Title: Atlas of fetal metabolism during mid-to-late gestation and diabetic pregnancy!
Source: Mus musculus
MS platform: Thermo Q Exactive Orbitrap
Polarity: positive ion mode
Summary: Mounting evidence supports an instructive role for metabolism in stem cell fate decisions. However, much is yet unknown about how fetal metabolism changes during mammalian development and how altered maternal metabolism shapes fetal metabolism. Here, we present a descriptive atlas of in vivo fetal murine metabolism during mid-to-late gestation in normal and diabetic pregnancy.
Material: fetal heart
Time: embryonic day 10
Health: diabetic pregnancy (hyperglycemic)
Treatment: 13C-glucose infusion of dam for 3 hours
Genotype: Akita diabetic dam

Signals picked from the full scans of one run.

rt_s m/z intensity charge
1095 128.9584 1.1e6 -
1095 128.9574 1.1e6 -
1095 831.8113 9.6e5 1
1095 528.8555 8.1e5 -
1095 128.9481 7.4e5 -
1095 128.9680 7.1e5 -
1095 717.3304 6.1e5 -
1095 979.7668 6.1e5 -
1095 864.7827 5.8e5 1
1095 623.8283 5.7e5 -
1095 720.7743 5.4e5 -
1095 539.8463 4.9e5 -
1095 928.7566 4.9e5 -
1095 843.3043 4.8e5 2
1095 79.6471 4.7e5 -
1095 728.3212 4.0e5 2
1097 128.9535 1.3e8 1
1097 318.8996 2.4e7 1
1097 380.8998 1.8e7 1
1097 526.8825 1.4e7 1
1097 340.8814 1.1e7 1
1097 358.9179 1.0e7 1
1097 632.8465 9.6e6 1
1097 424.8637 6.5e6 1
1097 800.8110 5.9e6 1
1097 570.8463 5.5e6 1
1097 694.8467 5.3e6 1
1097 446.8456 4.4e6 1
1097 884.7933 4.0e6 1
1097 621.8556 2.8e6 1
1097 590.8555 2.6e6 1
1097 663.8466 2.5e6 1
1097 592.8279 2.5e6 1
1097 968.7757 2.4e6 1
1097 676.8103 2.4e6 1
1097 705.8377 2.3e6 1
1097 685.8286 2.1e6 1
1097 842.8022 2.0e6 1
1097 643.8376 2.0e6 1
1097 208.9383 1.9e6 -
1097 727.8197 1.8e6 1
1097 552.8099 1.8e6 1
1097 601.8464 1.8e6 1
1097 579.8644 1.7e6 1
1097 769.8107 1.4e6 1
1097 853.7933 1.2e6 1
1097 946.7937 1.1e6 1
1097 696.8195 1.0e6 1
1097 636.7922 1.0e6 1
1097 612.8373 9.8e5 1
1097 937.7756 9.2e5 1
1097 760.7925 8.6e5 1
1097 782.7743 8.2e5 1
1097 873.8023 7.9e5 1
1097 990.7578 7.8e5 1
1097 780.8015 6.9e5 1
1097 581.8375 6.2e5 -
1097 915.7941 6.0e5 1
1097 211.9515 5.7e5 -
1097 664.3487 5.7e5 2
1097 844.7747 5.5e5 -
1097 506.8733 5.5e5 -
1097 70.3158 5.2e5 -
1097 665.8194 5.0e5 -
1097 658.7737 5.0e5 -
1097 236.9215 4.8e5 -
1097 314.9020 4.6e5 -
1097 801.3130 4.1e5 -
1097 686.3300 4.1e5 2
1100 252.9280 6.3e6 -
1100 530.8281 1.5e6 1
1100 811.8019 1.3e6 1
1100 895.7845 1.0e6 -
1100 128.9931 9.0e5 -
1100 128.9152 8.5e5 -
1100 517.8643 7.6e5 1
1100 128.9722 7.0e5 -
1100 675.3393 6.5e5 2
1100 537.8735 6.4e5 -
1100 633.3482 5.2e5 -
1100 707.8100 5.0e5 -
1100 706.3396 5.0e5 2
1100 759.3215 5.0e5 2
1100 497.8546 4.8e5 -
1100 957.7846 4.1e5 -
1100 591.3573 4.1e5 2
1100 169.0053 4.0e5 -
1103 235.9209 9.2e5 -
1103 487.8673 4.5e5 -
1106 128.9694 1.1e6 -
1106 168.9706 4.6e5 -
1109 128.9914 4.2e5 -
1112 128.9139 5.0e5 -
1119 78.9562 1.1e6 -
1119 564.8381 8.3e5 1
1119 648.8204 6.9e5 1
1119 396.8478 6.2e5 -
1119 626.8385 5.7e5 1
1119 732.8025 5.5e5 1
1119 440.8378 4.5e5 -
1119 710.8205 4.5e5 -
1119 586.8201 4.3e5 -
1119 670.8021 4.1e5 -
1122 334.8733 2.4e6 1
1122 396.8737 1.7e6 1
1122 542.8563 1.6e6 1
1122 356.8551 1.2e6 1
1122 480.8560 8.8e5 1
1122 418.8557 8.1e5 -
1122 502.8378 6.0e5 -
1122 458.8739 5.6e5 -
1125 184.9198 9.8e6 1
1125 250.8913 5.8e6 1
1125 312.8914 3.3e6 1
1125 290.8837 2.8e6 1
1125 228.9095 1.7e6 1
1125 290.9095 1.1e6 -
1125 374.8917 9.3e5 1
1125 268.9018 7.9e5 -
1128 144.9273 2.5e7 1
1128 306.8575 9.8e5 -
1128 350.8472 8.2e5 1
1128 558.8302 6.6e5 1
1128 412.8476 6.1e5 -
1128 372.8290 4.3e5 -
1132 78.9562 2.3e6 -
1132 266.8652 2.1e6 1
1132 328.8653 1.1e6 1
1132 112.9800 5.6e5 -
1132 244.8833 5.5e5 -
1135 160.9012 6.0e6 1
1135 200.8937 2.5e6 -
1135 122.9456 6.7e5 -
1135 282.8391 4.5e5 -
1135 306.8834 4.1e5 -
1138 94.9300 6.4e5 -
1138 176.8751 4.9e5 -
1176 250.0506 8.3e5 1
1369 212.0948 1.2e7 1
1372 276.1954 5.5e5 1
1372 194.0845 4.9e5 1
1376 228.1956 1.0e6 1
1376 313.1428 5.3e5 1
1379 338.3411 9.2e5 1
1386 202.1800 5.3e5 1
1529 171.1126 9.7e5 -
